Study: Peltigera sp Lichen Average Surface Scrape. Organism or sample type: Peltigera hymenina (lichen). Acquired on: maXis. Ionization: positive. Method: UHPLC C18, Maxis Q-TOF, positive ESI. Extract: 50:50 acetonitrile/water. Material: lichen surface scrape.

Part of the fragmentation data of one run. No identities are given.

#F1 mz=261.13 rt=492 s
{261.13 = 999, 259.15 = 105, 217.01 = 70, 217.96 = 64, 103.36 = 63, 191.08 = 59, 54.33 = 58, 239.93 = 58, 51.86 = 56, 134.95 = 56, 168.06 = 56, 208.94 = 56, 83.99 = 52, 139.05 = 52, 224.93 = 52, 243.10 = 52, 175.24 = 51, 108.05 = 50, 197.25 = 50, 203.04 = 49, 61.05 = 47, 184.18 = 47, 201.90 = 47, 93.30 = 46, 64.54 = 44, 166.98 = 44, 259.11 = 42}

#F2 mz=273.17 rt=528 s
{273.17 = 999, 158.96 = 110, 46.25 = 76, 232.55 = 76, 239.94 = 73, 189.61 = 72, 243.09 = 72, 271.15 = 71, 111.12 = 68, 131.95 = 68, 228.03 = 68, 229.04 = 68, 128.95 = 67, 217.01 = 67, 241.56 = 67, 213.92 = 65, 222.94 = 65, 256.93 = 65, 112.87 = 63, 130.96 = 63, 231.00 = 63, 271.60 = 63, 70.29 = 61, 98.00 = 59, 161.95 = 59, 228.67 = 59, 54.93 = 58, 117.93 = 58}

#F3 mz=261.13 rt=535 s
{261.13 = 999, 259.06 = 117, 131.00 = 103, 236.11 = 67, 157.57 = 64, 93.59 = 61, 163.17 = 60, 245.77 = 60, 120.43 = 57, 261.04 = 57, 78.93 = 56, 128.95 = 54, 200.52 = 54, 221.96 = 54, 45.06 = 53, 164.92 = 53, 186.10 = 53, 97.99 = 51, 132.90 = 51, 238.92 = 51, 206.86 = 49, 92.10 = 48, 240.91 = 48, 155.45 = 47, 189.66 = 46, 219.58 = 46, 249.04 = 46, 204.14 = 45}

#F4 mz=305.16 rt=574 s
{305.16 = 999, 280.87 = 116, 234.51 = 81, 260.38 = 80, 265.90 = 77, 267.63 = 77, 227.89 = 74, 260.10 = 74, 262.00 = 74, 143.14 = 73, 151.06 = 71, 190.87 = 71, 305.08 = 71, 64.01 = 70, 245.90 = 68, 299.11 = 65, 209.52 = 64, 99.93 = 62, 186.70 = 62, 191.33 = 62, 180.08 = 60, 45.67 = 58, 235.09 = 58, 190.52 = 57, 210.88 = 57, 244.89 = 55, 246.87 = 55, 87.23 = 54}

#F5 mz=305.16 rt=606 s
{305.16 = 999, 263.90 = 103, 109.76 = 92, 149.07 = 76, 222.90 = 76, 287.98 = 76, 210.01 = 72, 272.88 = 71, 130.53 = 69, 148.11 = 69, 256.67 = 67, 144.95 = 66, 293.97 = 66, 305.12 = 66, 217.92 = 64, 215.00 = 62, 180.33 = 61, 253.01 = 59, 283.72 = 59, 303.12 = 59, 245.90 = 55}

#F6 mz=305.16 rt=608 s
{305.16 = 999, 219.17 = 126, 283.89 = 67, 298.61 = 66, 178.62 = 62, 185.02 = 57, 130.06 = 56, 160.44 = 56, 282.14 = 56, 305.05 = 55, 220.05 = 54, 286.78 = 54, 303.15 = 52, 237.87 = 51, 227.88 = 48, 151.09 = 47, 263.89 = 47, 116.00 = 46, 188.77 = 46, 262.97 = 46, 275.90 = 45, 95.34 = 41, 162.79 = 41, 193.11 = 41, 231.02 = 41, 196.32 = 40, 209.89 = 39, 211.07 = 39}

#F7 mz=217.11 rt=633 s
{217.10 = 999, 192.98 = 130, 78.30 = 106, 177.98 = 86, 163.17 = 85, 81.63 = 78, 185.93 = 78, 156.14 = 77, 128.95 = 75, 176.97 = 75, 181.16 = 74, 163.15 = 72, 213.71 = 71, 134.94 = 69, 149.48 = 69, 155.08 = 65, 155.98 = 65, 70.50 = 63, 157.97 = 63, 97.99 = 62, 147.00 = 60, 195.73 = 60, 164.16 = 59, 170.19 = 56}

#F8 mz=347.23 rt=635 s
{347.23 = 999, 94.78 = 32, 194.57 = 27, 239.93 = 25, 344.23 = 25, 169.05 = 24, 305.35 = 24, 52.96 = 23, 279.20 = 22, 347.13 = 22, 293.28 = 22, 140.67 = 21, 156.93 = 21, 226.05 = 21, 320.89 = 21, 322.13 = 21, 129.90 = 21, 239.23 = 21, 265.41 = 21, 333.86 = 20, 102.75 = 19, 191.44 = 19, 250.06 = 19, 305.04 = 19, 325.88 = 19, 347.18 = 19, 174.65 = 18, 207.86 = 18}

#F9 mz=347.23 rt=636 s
{347.23 = 999, 269.44 = 35, 168.81 = 34, 215.23 = 32, 144.11 = 31, 345.15 = 31, 225.39 = 31, 217.78 = 30, 123.06 = 29, 108.49 = 28, 167.08 = 28, 300.05 = 28, 182.82 = 26, 92.81 = 25, 141.69 = 25, 220.06 = 25, 249.90 = 25, 252.89 = 25, 302.19 = 25, 309.85 = 25, 330.40 = 24, 316.58 = 24, 92.65 = 23, 177.11 = 23, 274.12 = 23, 278.29 = 23, 339.14 = 23, 145.03 = 23}

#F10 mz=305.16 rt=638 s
{305.16 = 999, 263.91 = 155, 285.49 = 125, 52.78 = 123, 208.05 = 119, 83.31 = 116, 60.76 = 106, 201.91 = 104, 251.20 = 102, 296.94 = 97, 264.90 = 95, 298.90 = 93, 235.11 = 91, 250.94 = 91, 279.93 = 89, 305.07 = 89, 193.08 = 85, 227.88 = 85, 254.92 = 85, 63.21 = 80, 179.04 = 80, 213.94 = 80, 243.92 = 80, 245.90 = 80, 303.15 = 80, 108.40 = 78, 197.41 = 78, 209.10 = 78}

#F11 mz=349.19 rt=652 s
{349.18 = 999, 347.22 = 133, 211.24 = 113, 280.94 = 96, 309.04 = 96, 303.42 = 91, 307.86 = 91, 254.64 = 89, 318.38 = 86, 270.85 = 84, 221.05 = 82, 251.16 = 80, 253.61 = 80, 267.99 = 79, 246.40 = 75, 258.89 = 75, 276.89 = 75, 265.86 = 74, 302.76 = 74, 316.39 = 74, 178.90 = 72, 347.12 = 72, 245.47 = 70, 100.93 = 68, 122.06 = 68, 273.18 = 68, 282.08 = 68, 316.11 = 68}

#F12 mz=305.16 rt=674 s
{305.16 = 999, 280.86 = 67, 131.09 = 48, 138.05 = 48, 230.19 = 44, 286.92 = 43, 185.06 = 42, 241.91 = 41, 64.74 = 40, 244.06 = 39, 263.14 = 39, 262.70 = 38, 68.91 = 37, 134.89 = 37, 148.48 = 37, 176.07 = 37, 86.68 = 36, 63.62 = 35, 78.13 = 35, 207.68 = 34, 263.90 = 34, 142.83 = 33, 86.65 = 33, 95.11 = 32, 114.96 = 32, 179.00 = 32, 269.09 = 31, 290.06 = 31}

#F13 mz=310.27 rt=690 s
{310.27 = 999, 238.92 = 54, 195.04 = 51, 210.18 = 50, 264.90 = 50, 141.96 = 49, 235.20 = 49, 275.15 = 48, 150.54 = 47, 82.32 = 46, 120.02 = 46, 151.12 = 46, 223.96 = 45, 226.92 = 44, 265.99 = 44, 292.50 = 44, 244.86 = 43, 303.24 = 40, 95.53 = 38, 188.92 = 38, 310.08 = 38, 258.23 = 37, 310.12 = 37, 55.62 = 36, 202.93 = 36, 275.12 = 36, 310.21 = 35, 308.15 = 30}

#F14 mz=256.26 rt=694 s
{256.26 = 999, 195.91 = 101, 213.92 = 95, 203.14 = 72, 224.45 = 66, 59.68 = 61, 174.20 = 60, 224.60 = 60, 231.93 = 60, 93.67 = 59, 216.92 = 58, 121.85 = 57, 239.16 = 56, 244.99 = 56, 60.10 = 52, 159.15 = 52, 219.94 = 52, 235.39 = 51, 245.34 = 51, 170.10 = 50, 217.87 = 50, 137.84 = 49, 183.92 = 48, 209.00 = 48, 219.41 = 48, 242.93 = 48, 75.68 = 47, 78.78 = 44}

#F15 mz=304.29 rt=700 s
{304.28 = 999, 263.90 = 133, 264.90 = 90, 262.85 = 85, 82.41 = 84, 228.47 = 76, 240.89 = 75, 284.20 = 75, 304.68 = 75, 246.89 = 73, 122.09 = 72, 162.90 = 70, 204.85 = 70, 209.06 = 70, 265.87 = 70, 281.90 = 70, 154.09 = 69, 88.07 = 67, 154.27 = 67, 118.08 = 66, 196.92 = 66, 123.08 = 64, 214.71 = 64, 266.83 = 63, 226.88 = 61, 249.89 = 61, 261.90 = 61, 287.54 = 61}

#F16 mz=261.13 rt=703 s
{261.13 = 999, 261.17 = 128, 261.23 = 60, 67.99 = 59, 124.41 = 57, 202.94 = 56, 45.39 = 54, 113.35 = 54, 175.95 = 53, 180.55 = 52, 187.43 = 50, 255.23 = 50, 260.92 = 50, 45.86 = 49, 202.99 = 49, 260.83 = 48, 157.05 = 47, 261.02 = 46, 139.44 = 45, 199.87 = 45, 221.46 = 45, 177.15 = 44, 100.18 = 42, 248.13 = 42, 178.99 = 40, 134.10 = 39, 202.79 = 39, 54.81 = 38}

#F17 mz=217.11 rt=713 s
{217.10 = 999, 136.28 = 101, 123.72 = 97, 205.75 = 93, 190.38 = 87, 169.92 = 78, 150.85 = 76, 160.00 = 74, 193.00 = 74, 115.34 = 67, 160.65 = 67, 80.86 = 65, 71.46 = 63, 85.52 = 63, 216.98 = 62, 89.42 = 57, 202.72 = 55, 216.84 = 55}

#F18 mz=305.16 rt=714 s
{305.16 = 999, 256.26 = 92, 256.88 = 68, 303.14 = 64, 189.23 = 59, 204.74 = 57, 305.29 = 55, 216.07 = 53, 298.09 = 52, 151.01 = 50, 239.41 = 49, 286.27 = 49, 243.91 = 47, 296.66 = 46, 300.89 = 46, 263.90 = 45, 109.93 = 44, 208.87 = 44, 248.93 = 44, 290.23 = 43, 204.51 = 42, 303.18 = 42, 163.98 = 41, 197.38 = 41, 208.00 = 41, 133.13 = 40, 208.09 = 40, 245.89 = 39}

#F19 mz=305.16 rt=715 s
{305.16 = 999, 255.90 = 109, 275.41 = 94, 254.83 = 86, 160.99 = 71, 122.08 = 68, 278.91 = 68, 127.00 = 67, 200.73 = 67, 212.47 = 67, 97.93 = 65, 230.09 = 65, 304.92 = 63, 235.89 = 61, 256.27 = 61, 260.41 = 61, 305.28 = 61, 108.95 = 60, 245.07 = 60, 259.83 = 60, 209.70 = 55, 226.67 = 55, 263.90 = 55, 303.18 = 55, 45.18 = 54, 189.04 = 54, 221.96 = 54, 232.71 = 52}

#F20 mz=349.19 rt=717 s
{349.18 = 999, 250.18 = 221, 68.96 = 84, 50.00 = 81, 320.00 = 81, 73.49 = 79, 347.12 = 78, 347.20 = 78, 278.90 = 76, 251.18 = 72, 284.51 = 72, 165.03 = 70, 222.13 = 70, 162.13 = 67, 324.75 = 67, 163.03 = 65, 339.61 = 64, 168.42 = 62, 255.87 = 62, 212.91 = 61, 267.86 = 61, 298.61 = 61, 279.48 = 59, 305.85 = 59, 349.06 = 59, 229.87 = 56, 347.26 = 56, 187.52 = 55}

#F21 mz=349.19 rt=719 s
{349.18 = 999, 250.17 = 304, 281.90 = 92, 289.44 = 90, 110.12 = 87, 306.06 = 85, 319.11 = 83, 151.10 = 82, 60.14 = 77, 347.18 = 77, 325.67 = 76, 302.13 = 73, 339.05 = 73, 223.68 = 72, 326.77 = 72, 124.37 = 69, 339.38 = 69, 223.98 = 67, 229.12 = 65, 233.49 = 65, 316.87 = 65, 326.10 = 65, 326.29 = 65, 347.25 = 65, 347.32 = 65, 162.14 = 63, 218.15 = 63, 60.95 = 60}

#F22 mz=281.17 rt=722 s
{281.17 = 999, 279.20 = 91, 171.06 = 53, 159.20 = 45, 200.60 = 44, 239.15 = 44, 254.80 = 44, 120.93 = 42, 214.93 = 42, 56.71 = 40, 211.95 = 40, 259.19 = 40, 277.92 = 40, 234.11 = 40, 235.45 = 40, 73.63 = 39, 185.38 = 36, 234.08 = 36, 100.93 = 36, 201.06 = 36, 253.66 = 36, 279.16 = 36, 225.10 = 35, 279.12 = 35, 125.10 = 34, 221.11 = 34, 269.92 = 34, 156.91 = 33}

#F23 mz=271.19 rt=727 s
{271.19 = 999, 269.19 = 53, 173.11 = 48, 240.08 = 48, 252.71 = 45, 196.98 = 44, 220.05 = 44, 54.60 = 43, 125.18 = 43, 228.33 = 43, 91.90 = 41, 176.21 = 40, 214.40 = 40, 226.94 = 40, 159.97 = 39, 70.10 = 38, 158.96 = 38, 109.84 = 38, 181.12 = 38, 271.28 = 38, 147.54 = 37, 208.14 = 37, 252.21 = 37, 176.97 = 35, 191.62 = 35, 212.86 = 35, 238.13 = 35, 107.96 = 34}

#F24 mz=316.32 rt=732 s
{316.32 = 999, 206.94 = 77, 250.53 = 64, 209.02 = 63, 257.70 = 59, 284.03 = 59, 258.92 = 58, 273.19 = 57, 172.03 = 53, 271.09 = 52, 195.13 = 51, 236.45 = 51, 161.07 = 50, 182.72 = 50, 270.89 = 50, 309.73 = 50, 248.91 = 48, 291.91 = 48, 299.97 = 48, 76.96 = 47, 122.05 = 47, 161.05 = 47, 190.89 = 47, 236.91 = 46, 250.90 = 46, 256.10 = 46, 271.20 = 46, 106.08 = 45}

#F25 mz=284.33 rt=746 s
{284.33 = 999, 226.99 = 86, 75.25 = 85, 225.11 = 79, 165.13 = 77, 243.85 = 77, 227.04 = 76, 236.89 = 76, 213.97 = 71, 282.15 = 71, 265.21 = 70, 284.29 = 68, 75.50 = 67, 164.29 = 67, 238.92 = 67, 244.19 = 67, 247.16 = 67, 182.07 = 65, 225.08 = 65, 209.51 = 64, 187.87 = 62, 262.94 = 59, 217.10 = 58, 221.88 = 58, 172.21 = 56, 185.14 = 53, 225.88 = 53, 282.17 = 53}

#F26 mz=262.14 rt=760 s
{262.13 = 999, 262.18 = 404, 154.96 = 262, 167.90 = 262, 139.49 = 249, 241.91 = 235, 112.16 = 222, 120.35 = 222, 262.26 = 222, 217.05 = 217, 165.83 = 213, 95.82 = 209, 82.97 = 195, 217.10 = 195, 218.00 = 195, 242.44 = 195, 148.84 = 191, 108.82 = 186, 199.87 = 186, 47.01 = 182, 199.92 = 182, 220.43 = 182, 53.97 = 178, 97.76 = 178, 142.83 = 178, 208.66 = 178, 136.14 = 173, 190.11 = 173}

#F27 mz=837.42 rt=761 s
{837.41 = 999, 513.29 = 152, 346.68 = 66, 675.36 = 66, 666.29 = 61, 835.70 = 50, 354.26 = 48, 501.76 = 46, 447.84 = 44, 626.73 = 44, 837.13 = 44, 276.94 = 43, 708.66 = 43, 759.97 = 43, 677.35 = 42, 329.26 = 41, 461.33 = 41, 793.82 = 41, 835.47 = 41, 179.15 = 40, 676.42 = 40, 704.60 = 40, 789.69 = 40, 227.12 = 39, 494.09 = 39, 837.55 = 39, 217.04 = 38, 510.19 = 38}

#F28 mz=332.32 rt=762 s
{332.32 = 999, 284.29 = 147, 332.05 = 65, 285.30 = 57, 293.10 = 51, 118.09 = 50, 105.52 = 49, 122.09 = 49, 289.14 = 49, 163.92 = 47, 185.06 = 47, 281.85 = 47, 289.07 = 47, 302.01 = 45, 305.89 = 45, 330.27 = 45, 286.26 = 44, 295.36 = 44, 210.72 = 43, 310.87 = 43, 200.03 = 42, 223.71 = 42, 332.25 = 42, 272.89 = 41, 81.23 = 40, 250.84 = 40, 291.88 = 40, 271.83 = 39}

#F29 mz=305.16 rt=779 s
{305.16 = 999, 267.44 = 102, 235.86 = 94, 157.03 = 88, 65.08 = 85, 281.39 = 85, 305.44 = 85, 305.39 = 81, 79.03 = 79, 280.86 = 79, 129.07 = 70, 75.54 = 67, 127.02 = 67, 194.86 = 67, 259.23 = 67, 83.69 = 65, 217.87 = 65, 299.85 = 65, 46.50 = 64, 249.66 = 64, 262.75 = 62, 155.01 = 61, 172.86 = 61, 238.02 = 61, 262.93 = 61, 265.90 = 59, 126.48 = 58, 209.87 = 58}

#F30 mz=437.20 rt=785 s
{437.19 = 999, 421.36 = 106, 286.13 = 77, 220.73 = 70, 135.60 = 69, 149.14 = 68, 270.42 = 67, 283.28 = 67, 322.17 = 65, 113.29 = 63, 108.04 = 62, 135.08 = 62, 430.16 = 60, 328.71 = 59, 359.35 = 59, 393.83 = 59, 156.54 = 58, 437.39 = 58, 138.09 = 57, 142.04 = 57, 258.77 = 57, 389.29 = 57, 435.20 = 57, 167.06 = 55, 417.33 = 55, 417.96 = 55, 435.55 = 55, 436.92 = 55}
